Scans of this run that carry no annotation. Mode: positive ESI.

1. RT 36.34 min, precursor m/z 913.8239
m/z (Th);RelativeIntensity [%]
621.0912;53
622.0440;33
647.4437;20
648.4256;6
877.5984;6
879.4813;5
893.5840;11
894.8411;100
895.6728;24

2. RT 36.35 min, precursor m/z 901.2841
m/z (Th);RelativeIntensity [%]
248.9351;23
867.2315;6
868.4148;4
869.2615;39
870.2663;11
881.1954;12
883.1235;100
884.1997;23

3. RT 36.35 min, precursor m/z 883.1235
m/z (Th);RelativeIntensity [%]
216.9375;5
230.9451;14
248.8968;100
249.7682;5
319.3293;8
337.2834;26
338.2490;5
435.1528;6
449.2523;10
529.0449;66
530.1487;8
571.2181;5
585.0081;52
586.2245;9
603.1108;33
604.1594;6

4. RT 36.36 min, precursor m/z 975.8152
m/z (Th);RelativeIntensity [%]
340.9596;61
362.9316;12
416.7872;8
593.6467;6
614.6099;24
617.2257;6
618.7332;46
621.9835;17
623.0738;7
637.1781;32
683.2045;13
685.1308;100
694.6970;14
696.1044;49
697.0503;21
699.0334;6
702.1599;9
707.5416;7
709.2326;8
901.2243;29
903.2649;13
941.3450;10
955.3384;37
956.3008;38
957.1245;22
958.3499;23
959.0832;41
973.1467;9

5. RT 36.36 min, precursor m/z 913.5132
m/z (Th);RelativeIntensity [%]
620.9901;76
622.1343;15
647.4772;16
894.1168;39
894.7928;100
895.7896;8

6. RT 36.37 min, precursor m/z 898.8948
m/z (Th);RelativeIntensity [%]
230.9726;5
248.8873;33
603.0742;7
865.1423;15
866.1840;12
867.2438;51
879.2225;31
880.1460;22
881.1922;100
882.1286;5

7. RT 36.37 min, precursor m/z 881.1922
m/z (Th);RelativeIntensity [%]
216.9670;6
230.8548;12
248.8852;100
304.9574;7
317.2686;4
333.1990;4
335.2632;13
337.2607;7
435.2314;4
449.2086;8
529.1418;18
571.2245;7
583.1208;14
585.0318;60
586.1629;11
601.0624;9
602.9940;67
604.1718;6
861.3469;6

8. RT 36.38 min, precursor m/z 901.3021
m/z (Th);RelativeIntensity [%]
248.9321;24
867.3376;6
868.4988;4
869.1926;36
870.3200;13
881.2783;13
883.0645;100
884.1782;26

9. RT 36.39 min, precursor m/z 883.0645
m/z (Th);RelativeIntensity [%]
216.8702;6
230.9715;17
248.9037;100
319.1732;5
337.2365;25
338.1807;4
357.0096;6
435.2454;8
449.1470;7
529.0110;66
530.1359;7
584.4053;5
585.1485;56
586.1867;5
603.0779;31
604.2294;6

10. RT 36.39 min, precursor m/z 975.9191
m/z (Th);RelativeIntensity [%]
248.8447;8
340.8598;61
362.9087;31
614.2703;11
614.8940;15
616.4160;9
618.1379;14
618.8025;25
622.0190;21
637.0303;26
667.0317;9
684.9788;100
696.0548;31
696.9246;12
702.1085;11
703.0785;12
901.2741;30
903.2395;12
941.1883;13
945.1083;9
955.0629;19
956.1724;11
956.8630;20
957.9470;28
958.5723;66
959.2068;37
973.0795;14
974.2954;29

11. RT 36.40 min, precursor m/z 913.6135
m/z (Th);RelativeIntensity [%]
620.9343;100
622.1263;26
647.3541;22
747.5623;5
811.3088;6
880.5308;4
894.2784;92
894.9634;89
895.7225;20
896.8085;6
911.1582;12

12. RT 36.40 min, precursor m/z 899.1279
m/z (Th);RelativeIntensity [%]
230.9312;5
248.9173;43
340.9055;4
603.0468;6
621.0125;6
865.2195;17
866.3718;16
867.2114;47
868.3547;13
879.2679;40
880.4023;40
881.1716;100
882.2483;26

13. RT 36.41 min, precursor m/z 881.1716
m/z (Th);RelativeIntensity [%]
216.9599;5
230.9877;19
248.9250;100
305.0104;7
335.2723;7
337.2552;9
435.1128;6
449.2365;9
529.0506;15
571.0646;9
583.2101;11
584.2478;5
585.0997;47
586.2021;8
601.2281;10
603.0184;65
604.0911;18
861.3086;5

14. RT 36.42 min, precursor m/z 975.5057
m/z (Th);RelativeIntensity [%]
249.0665;14
271.0907;12
340.8803;100
362.7821;51
415.8617;23
614.5981;51
615.6701;30
621.0123;16
622.1408;48
637.0967;54
682.8038;23
685.2132;20
694.8068;19
695.9358;84
697.1369;29
697.9597;15
700.2122;15
702.9005;15
901.1502;71
902.3511;16
941.3625;19
945.4263;15
955.1295;44
956.3676;88
957.3100;24
958.1294;31
959.3715;20
973.3381;20

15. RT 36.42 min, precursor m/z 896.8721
m/z (Th);RelativeIntensity [%]
230.9410;5
248.8367;35
602.9067;9
621.0830;7
865.1727;54
866.3298;21
877.2092;7
879.0767;100
880.3034;41

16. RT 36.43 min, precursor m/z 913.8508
m/z (Th);RelativeIntensity [%]
620.9811;62
622.0328;14
647.3287;11
893.8076;15
894.7955;100
895.8337;16

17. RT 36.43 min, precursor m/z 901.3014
m/z (Th);RelativeIntensity [%]
248.8854;24
867.2889;7
869.1325;46
870.2941;10
881.2263;14
883.0840;100
884.2391;28

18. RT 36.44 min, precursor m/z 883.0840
m/z (Th);RelativeIntensity [%]
216.8119;4
230.8691;18
248.8093;100
319.3069;5
337.1639;34
338.2729;5
357.0699;6
449.2166;7
529.0273;64
530.0375;7
571.0116;5
585.2071;51
586.1420;8
603.0109;31
604.1269;6
653.0628;6

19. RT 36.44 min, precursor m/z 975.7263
m/z (Th);RelativeIntensity [%]
340.9003;100
341.8795;11
363.0001;60
415.8820;21
614.5812;69
615.7422;23
618.4916;19
621.9406;38
622.9787;13
637.0797;91
682.8854;15
685.1846;86
695.9794;48
697.0657;13
699.2177;11
703.0839;29
901.0090;55
901.8115;11
902.5399;23
941.3992;12
942.4135;12
945.6957;11
955.3037;20
956.4221;59
957.9182;20
958.7962;43
959.4465;26
973.3750;17

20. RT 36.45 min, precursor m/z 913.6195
m/z (Th);RelativeIntensity [%]
620.9896;49
622.1428;7
647.3557;7
893.9208;18
894.7757;100
895.9750;4

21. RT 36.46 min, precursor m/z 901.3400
m/z (Th);RelativeIntensity [%]
248.9258;28
867.2010;7
868.6182;8
869.2993;40
870.2944;12
881.1811;16
882.4727;15
883.2580;100
884.1788;28

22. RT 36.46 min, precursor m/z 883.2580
m/z (Th);RelativeIntensity [%]
216.8203;5
230.9321;15
248.8862;100
319.1805;7
335.1654;4
337.1706;32
435.0576;8
449.2365;9
529.0262;68
530.0444;10
585.0344;66
586.1302;16
603.0585;36
604.1516;8
653.3242;5

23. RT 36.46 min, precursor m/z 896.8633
m/z (Th);RelativeIntensity [%]
230.9758;5
248.9174;38
603.0991;6
621.0645;10
863.0733;6
865.1990;53
866.1880;20
877.1592;9
878.6016;13
879.2319;100
880.1750;44

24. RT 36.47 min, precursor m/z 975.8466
m/z (Th);RelativeIntensity [%]
341.0114;100
341.8807;7
362.9366;37
614.1668;9
614.8381;38
615.7039;26
617.2756;7
618.1458;6
618.7958;13
621.0494;5
637.1943;49
680.7025;5
682.3964;8
683.1819;19
684.1120;6
685.0942;41
696.1064;16
703.0585;14
901.2293;17
902.2525;8
903.2646;6
941.3664;5
955.0967;8
956.1728;25
956.8777;27
957.7922;40
958.9479;32
974.3103;9

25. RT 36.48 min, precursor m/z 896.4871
m/z (Th);RelativeIntensity [%]
248.7939;29
603.0754;8
620.9943;5
863.1827;4
865.0634;47
877.2349;8
879.0963;100

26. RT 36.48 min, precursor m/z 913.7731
m/z (Th);RelativeIntensity [%]
621.0861;54
622.2615;14
647.5454;5
893.5145;8
894.6784;100
895.8538;21

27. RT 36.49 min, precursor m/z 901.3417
m/z (Th);RelativeIntensity [%]
248.9793;24
867.1745;6
868.3881;5
869.3306;40
870.3023;11
881.1360;14
883.1577;100
884.1687;25

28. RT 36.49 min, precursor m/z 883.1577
m/z (Th);RelativeIntensity [%]
216.9191;7
230.8903;16
248.8338;100
249.8899;7
305.0218;4
319.1819;6
337.1461;31
338.2519;8
357.2778;7
435.1108;5
449.1669;7
529.0412;69
530.0849;9
571.0237;8
585.1238;52
586.1849;9
603.1138;31
604.1055;5

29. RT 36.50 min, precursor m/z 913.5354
m/z (Th);RelativeIntensity [%]
621.0508;69
893.9385;26
894.6995;100
896.0884;4

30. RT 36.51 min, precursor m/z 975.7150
m/z (Th);RelativeIntensity [%]
304.9213;5
322.8966;13
340.8946;100
341.9257;17
362.9879;25
415.8264;5
614.6002;54
615.7707;38
621.7801;5
637.0113;43
682.9319;24
684.0148;11
684.9954;5
695.9355;9
702.8798;14
901.1483;13
902.2780;9
955.6245;5
956.4734;18
957.1718;19
957.8320;40

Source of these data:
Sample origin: Natranaeroarchaeum aerophilus
Instrument: LTQ XL
Study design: Intact polar lipids of halo(alkali)philic archaea from hypersaline lakes were profiled, one run per strain. The design is a survey of lipid composition across species, with no experimental treatment.
Sample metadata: setting: hypersaline lake isolate; material: archaeal biomass lipid extract
Title: Lipidome of archaea From Hypersaline Lakes2
Keywords: amylolytic natronoarchaea, sulfur-respiring haloarchaea, hypersaline lakes, lipids, archaea
